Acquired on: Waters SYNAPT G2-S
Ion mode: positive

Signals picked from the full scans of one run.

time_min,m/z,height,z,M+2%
11.49,695.624,2.3e2,-,-
11.49,738.613,2.0e2,-,-
11.49,613.168,2.0e2,-,-
11.51,534.248,3.2e2,-,-
11.51,430.154,2.5e2,-,-
11.51,199.105,2.3e2,-,-
11.51,374.337,1.9e2,-,-
11.51,199.178,1.9e2,-,-
11.51,142.048,1.9e2,-,-
11.51,507.248,1.9e2,-,-
11.53,745.249,5.0e2,-,-
11.53,446.130,4.4e2,-,-
11.53,765.351,3.2e2,-,-
11.53,237.153,2.8e2,-,-
11.53,295.124,2.2e2,-,-
11.53,152.069,2.0e2,-,-
11.53,765.632,2.0e2,-,-
11.54,402.095,5.7e2,-,-
11.54,194.152,4.5e2,-,-
11.54,294.169,3.8e2,-,-
11.54,574.190,3.6e2,-,-
11.54,815.329,3.6e2,-,-
11.54,403.116,3.5e2,-,-
11.54,644.252,3.4e2,-,-
11.54,708.335,3.3e2,-,-
11.54,269.105,2.6e2,-,-
11.54,184.059,2.5e2,-,-
11.54,553.262,2.1e2,-,-
11.54,691.593,1.9e2,-,-
11.56,665.572,4.9e2,-,-
11.56,725.324,2.1e2,-,-
11.56,792.661,2.0e2,-,-
11.56,439.169,2.0e2,-,-
11.59,536.160,3.3e2,-,-
11.59,144.100,3.0e2,-,-
11.64,800.239,2.1e2,-,-
11.66,149.024,3.5e2,-,-
11.66,328.352,2.2e2,-,-
11.67,611.179,6.1e2,-,-
11.69,687.181,3.1e2,-,-
11.69,281.094,2.3e2,-,-
11.71,763.213,3.4e2,-,-
11.73,621.271,2.5e2,-,-
11.73,168.067,2.1e2,-,-
11.73,570.448,1.9e2,-,-
11.73,540.440,1.9e2,-,-
11.74,613.172,2.8e2,-,-
11.74,156.066,2.4e2,-,-
11.76,280.961,3.2e2,-,-
11.76,831.283,3.0e2,-,-
11.78,133.062,2.0e2,-,-
11.79,688.198,4.4e2,1,-
11.79,415.032,2.2e2,-,-
11.81,746.254,2.4e2,-,-
11.83,810.372,4.2e2,-,-
11.83,661.224,1.9e2,-,-
11.86,558.214,4.0e2,-,-
11.86,402.404,2.3e2,-,-
11.87,815.324,5.9e2,1,-
11.87,446.131,4.1e2,-,-
11.87,536.158,4.0e2,-,-
11.87,665.574,3.6e2,-,-
11.87,250.035,2.6e2,-,-
11.87,186.019,2.6e2,-,-
11.89,535.232,3.6e2,-,-
11.89,210.110,2.8e2,-,-
11.89,392.243,2.5e2,-,-
11.91,488.151,4.2e2,-,-
11.91,574.190,4.2e2,-,-
11.91,537.158,2.9e2,-,-
11.91,319.125,2.6e2,-,-
11.91,639.298,2.6e2,-,-
11.91,337.138,2.0e2,-,-
11.91,230.137,1.9e2,-,-
11.93,836.232,4.2e2,-,-
11.93,555.175,2.4e2,-,-
11.93,401.212,2.4e2,-,-
11.93,424.198,2.1e2,-,-
11.94,831.295,5.8e2,-,-
11.94,706.321,2.4e2,-,-
11.94,363.157,2.1e2,-,-
11.94,186.056,2.0e2,-,-
11.96,815.315,5.4e2,-,-
11.96,132.101,2.8e2,-,-
11.96,593.286,2.0e2,-,-
11.96,354.282,2.0e2,-,-
11.98,212.235,6.3e2,-,-
11.98,708.335,2.9e2,-,-
11.98,346.129,2.7e2,-,-
11.98,439.166,2.4e2,-,-
11.98,489.150,2.2e2,-,-
11.98,287.092,2.0e2,-,-
11.98,127.074,1.9e2,-,-
11.99,135.029,2.8e2,-,-
11.99,599.159,2.2e2,-,-
12.01,355.066,3.4e2,-,-
12.01,439.170,3.0e2,-,-
12.01,799.239,2.9e2,-,-
12.01,186.020,2.5e2,-,-
12.01,794.371,2.1e2,-,-
12.03,255.131,3.2e2,-,-
12.03,666.579,2.0e2,-,-
12.05,269.302,2.7e2,-,-
12.05,402.124,2.4e2,-,-
12.06,228.087,4.0e2,-,-
12.06,816.331,3.2e2,-,-
12.06,253.151,2.9e2,-,-
12.06,832.307,2.5e2,-,-
12.08,558.219,3.1e2,-,-
12.08,392.240,2.6e2,-,-
12.10,536.265,4.0e2,-,-
12.10,622.299,3.2e2,-,-
12.13,402.119,4.5e2,-,-
12.14,488.156,3.1e2,-,-
12.14,209.151,2.4e2,-,-
12.14,302.102,2.3e2,-,-
12.14,335.337,2.2e2,-,-
12.14,210.110,2.1e2,-,-
12.16,241.270,4.5e2,-,-
12.16,231.063,3.2e2,-,-
12.16,337.139,2.1e2,-,-
12.18,310.128,3.6e2,-,-
12.18,309.162,2.8e2,-,-
12.18,835.243,2.6e2,-,-
12.18,304.058,1.9e2,-,-
12.19,730.287,2.7e2,-,-
12.19,660.233,2.4e2,-,-
12.19,269.299,2.2e2,-,-
12.19,346.128,2.1e2,-,-
12.19,310.164,2.0e2,-,-
12.23,280.961,3.0e2,-,-
12.25,348.322,3.2e2,-,-
12.25,133.062,2.5e2,-,-
12.26,258.277,3.7e2,-,-
12.26,168.066,2.0e2,-,-
12.28,450.228,4.5e2,-,-
12.28,281.087,3.6e2,-,-
12.28,180.103,2.3e2,-,-
12.30,316.084,5.3e2,-,-
12.31,762.211,5.3e2,-,-
12.31,644.254,2.9e2,-,-
12.31,764.637,2.7e2,-,-
12.33,386.118,3.8e2,-,-
12.33,265.113,3.4e2,-,-
12.35,815.314,5.0e2,-,-
12.37,402.093,5.5e2,-,-
12.37,317.080,3.4e2,-,-
12.37,430.156,3.3e2,-,-
12.39,231.064,4.5e2,-,-
12.39,288.084,2.8e2,-,-
12.41,363.161,6.2e2,-,-
12.41,534.247,3.6e2,-,-
12.43,345.149,5.7e2,-,-
12.43,745.261,5.0e2,-,-
12.43,115.474,4.5e2,-,-
12.45,115.508,6.6e2,-,-
12.45,277.124,4.8e2,-,-
12.46,117.836,6.1e2,-,-
12.46,182.035,6.1e2,-,-
12.46,117.799,4.9e2,-,-
12.48,449.196,5.8e2,-,-
12.48,117.924,5.1e2,-,-
12.48,173.079,4.2e2,-,-
12.50,638.294,6.6e2,-,-
12.50,118.324,5.5e2,-,-
12.50,117.932,4.7e2,-,-
12.51,181.976,6.6e2,-,-
12.51,182.517,6.4e2,-,-
12.51,116.680,4.4e2,-,-
12.53,116.324,6.5e2,-,-
12.53,115.030,5.8e2,-,-
12.55,116.780,4.5e2,-,-
12.55,116.674,4.4e2,-,-
12.55,283.991,3.9e2,-,-
12.57,186.148,6.5e2,-,-
12.58,283.908,6.4e2,-,-
12.58,114.196,5.8e2,-,-
12.58,814.401,5.7e2,-,-
12.60,180.369,5.7e2,-,-
12.60,115.132,5.6e2,-,-
12.62,115.202,6.5e2,-,-
12.62,182.454,6.4e2,-,-
12.62,116.257,5.6e2,-,-
12.62,284.026,5.4e2,-,-
12.62,186.116,5.0e2,-,-
12.62,115.088,3.8e2,-,-
12.63,116.363,6.2e2,-,-
12.63,116.231,5.7e2,-,-
12.63,116.734,5.4e2,-,-
12.63,118.422,5.3e2,-,-
12.63,116.512,5.2e2,-,-
12.63,180.445,4.6e2,-,-
12.63,115.093,4.2e2,-,-
12.66,116.547,5.1e2,-,-
12.66,115.176,4.9e2,-,-
12.66,283.688,4.6e2,-,-
12.68,118.379,6.2e2,-,-
12.68,182.269,5.8e2,-,-
12.68,116.584,5.6e2,-,-
12.68,115.504,5.5e2,-,-
12.68,180.556,4.7e2,-,-
12.70,118.886,6.2e2,-,-
12.70,113.968,6.2e2,-,-
12.70,118.211,4.4e2,-,-
12.71,116.707,5.9e2,-,-
12.71,114.206,5.6e2,-,-
12.71,113.918,5.1e2,-,-
12.71,180.294,4.9e2,-,-
12.71,115.011,4.2e2,-,-
12.75,180.523,6.1e2,-,-
12.77,180.597,6.3e2,-,-
12.77,182.168,5.8e2,-,-
12.77,116.576,5.0e2,-,-
12.78,115.887,6.6e2,-,-
12.78,114.145,6.4e2,-,-
12.78,182.227,6.2e2,-,-
12.78,115.548,5.1e2,-,-
12.78,116.431,4.1e2,-,-
12.80,120.470,5.5e2,-,-
12.80,116.850,4.4e2,-,-
12.82,115.434,6.5e2,-,-
12.82,115.312,6.2e2,-,-
12.82,118.373,5.1e2,-,-
12.82,117.604,4.7e2,-,-
12.83,116.720,5.8e2,-,-
12.83,115.406,5.2e2,-,-
12.83,535.233,4.9e2,-,-
12.83,120.773,4.0e2,-,-
12.85,118.302,5.5e2,-,-
12.85,115.899,5.3e2,-,-
12.85,116.607,5.3e2,-,-
12.85,835.231,4.5e2,-,-
12.85,180.305,4.3e2,-,-
12.85,345.151,4.2e2,-,-
12.85,459.470,4.2e2,-,-
12.85,115.221,4.0e2,-,-
12.85,117.891,3.8e2,-,-
12.87,182.147,6.5e2,-,-
12.87,115.386,4.8e2,-,-
12.87,725.332,3.9e2,-,-
12.89,113.942,4.9e2,-,-
12.89,182.482,4.4e2,-,-
12.90,182.211,6.1e2,-,-
12.90,118.426,4.4e2,-,-
12.90,120.568,4.0e2,-,-
12.93,115.242,6.2e2,-,-
12.93,115.511,5.9e2,-,-
12.93,116.742,5.6e2,-,-
12.93,180.408,5.4e2,-,-
12.93,120.825,4.2e2,-,-
12.93,815.322,3.9e2,-,-
12.95,643.250,6.6e2,-,-
12.95,182.736,6.1e2,-,-
12.95,114.252,5.6e2,-,-
12.95,149.024,5.6e2,-,-
12.95,182.010,5.0e2,-,-
12.95,114.178,4.2e2,-,-
12.97,115.356,6.6e2,-,-
12.97,115.643,5.4e2,-,-
12.97,115.398,5.0e2,-,-
12.97,226.178,4.1e2,-,-
12.98,115.763,6.4e2,-,-
12.98,212.235,5.4e2,-,-
12.98,182.135,4.7e2,-,-
12.98,488.154,4.0e2,-,-
13.00,120.561,5.8e2,-,-
13.00,116.618,4.9e2,-,-
13.02,552.257,6.6e2,-,-
13.02,155.068,6.5e2,-,-
13.02,116.389,6.4e2,-,-
13.02,115.258,5.5e2,-,-
13.02,115.957,5.3e2,-,-
13.02,831.294,5.2e2,-,-
13.02,113.999,4.9e2,-,-
13.02,114.076,4.7e2,-,-
13.02,118.297,4.1e2,-,-
13.03,182.719,6.6e2,-,-
13.03,115.281,6.4e2,-,-
13.03,115.430,5.9e2,-,-
13.03,300.110,5.9e2,-,-
13.03,115.182,5.7e2,-,-
13.03,152.055,5.0e2,-,-
13.05,811.369,6.6e2,-,-
13.05,115.360,6.4e2,-,-
13.05,113.957,5.7e2,-,-
13.05,182.161,4.8e2,-,-
13.05,729.284,4.4e2,-,-
13.07,486.497,6.2e2,-,-
13.07,182.727,6.1e2,-,-
13.07,115.314,5.6e2,-,-
13.07,115.451,5.2e2,-,-
13.07,191.089,3.2e2,-,-
13.09,115.211,6.2e2,-,-
13.09,182.535,6.1e2,-,-
13.09,115.309,5.9e2,-,-
13.09,182.849,5.9e2,-,-
13.09,180.595,3.2e2,-,-
13.10,345.150,5.0e2,-,-
13.10,182.070,4.7e2,-,-
13.10,116.743,3.4e2,-,-
13.12,136.930,3.7e2,-,-
13.14,114.026,6.4e2,-,-
13.14,277.125,6.1e2,-,-
13.14,815.318,5.3e2,-,-
13.14,182.668,4.0e2,-,-
13.15,182.181,5.9e2,-,-
13.15,118.386,5.6e2,-,-
13.15,115.944,5.6e2,-,-
13.15,182.707,4.9e2,-,-
13.15,402.120,3.7e2,-,-
13.17,115.443,6.4e2,-,-
13.17,124.085,5.5e2,-,-
13.17,115.640,5.3e2,-,-
13.17,114.154,4.9e2,-,-
13.17,120.534,3.1e2,-,-
13.17,116.712,2.7e2,-,-
13.20,115.274,6.1e2,-,-
13.20,113.990,6.0e2,-,-
13.20,115.340,5.4e2,-,-
13.20,115.594,5.4e2,-,-
13.20,182.598,3.6e2,-,-
13.22,182.132,5.9e2,-,-
13.22,118.246,4.7e2,-,-
13.22,114.082,4.6e2,-,-
13.23,116.628,5.2e2,-,-
13.23,182.984,5.1e2,-,-
13.23,182.119,4.8e2,-,-
13.23,268.100,4.6e2,-,-
13.25,182.672,5.4e2,-,-
13.27,115.850,6.6e2,-,-
13.27,115.379,5.1e2,-,-
13.27,182.151,4.3e2,-,-
13.27,182.511,3.3e2,-,-
13.29,115.323,6.4e2,-,-
13.29,180.396,4.4e2,-,-
13.29,182.526,4.1e2,-,-
13.30,835.230,5.5e2,-,-
13.30,182.141,5.2e2,-,-
13.30,115.952,4.8e2,-,-
13.32,114.066,6.5e2,-,-
13.34,182.682,4.9e2,-,-
13.34,182.760,3.9e2,-,-
13.35,182.829,5.8e2,-,-
13.35,182.633,5.1e2,-,-
13.35,115.349,4.8e2,-,-
13.35,115.386,4.7e2,-,-
13.35,115.306,3.9e2,-,-
13.35,115.932,3.8e2,-,-
13.35,120.566,3.4e2,-,-
13.37,114.128,5.8e2,-,-
13.37,115.938,5.3e2,-,-
13.37,182.575,4.5e2,-,-
13.37,114.097,4.0e2,-,-
13.37,316.084,3.6e2,-,-
13.37,118.433,3.3e2,-,-
13.37,226.178,3.2e2,-,-
13.39,173.079,4.2e2,-,-
13.39,793.244,4.0e2,-,-
13.41,115.693,5.2e2,-,-
13.41,762.207,4.5e2,-,-
13.42,182.987,4.1e2,-,-
13.44,182.726,5.9e2,-,-
13.44,115.288,4.7e2,-,-
13.44,115.885,4.6e2,-,-
13.47,124.023,5.4e2,-,-
13.47,182.155,5.4e2,-,-
13.47,115.446,4.6e2,-,-
13.47,120.592,4.5e2,-,-
13.47,182.805,3.8e2,-,-
13.49,115.315,6.4e2,-,-
13.49,745.258,6.2e2,-,-
13.49,182.557,4.8e2,-,-
13.49,114.036,4.3e2,-,-
13.49,115.467,4.2e2,-,-
13.50,115.892,5.5e2,-,-
13.50,277.125,4.9e2,-,-
13.50,231.063,4.4e2,-,-
13.50,725.332,4.1e2,-,-
13.50,115.545,3.7e2,-,-
13.50,114.051,3.7e2,-,-
13.52,182.648,6.1e2,-,-
13.52,115.335,4.8e2,-,-
13.52,136.930,4.6e2,-,-
13.52,115.688,4.3e2,-,-
13.52,535.229,4.0e2,-,-
13.52,113.969,3.9e2,-,-
13.54,115.834,6.2e2,-,-
13.54,115.695,5.9e2,-,-
13.54,114.080,4.9e2,-,-
13.54,402.119,4.7e2,-,-
13.54,660.225,4.4e2,-,-
13.54,115.282,4.1e2,-,-
13.54,115.625,3.7e2,-,-
13.55,115.767,5.4e2,-,-
13.57,115.865,5.3e2,-,-
13.57,115.775,5.0e2,-,-
13.57,114.071,4.5e2,-,-
13.57,182.187,4.0e2,-,-
13.59,182.738,4.4e2,-,-
13.59,639.297,3.6e2,-,-
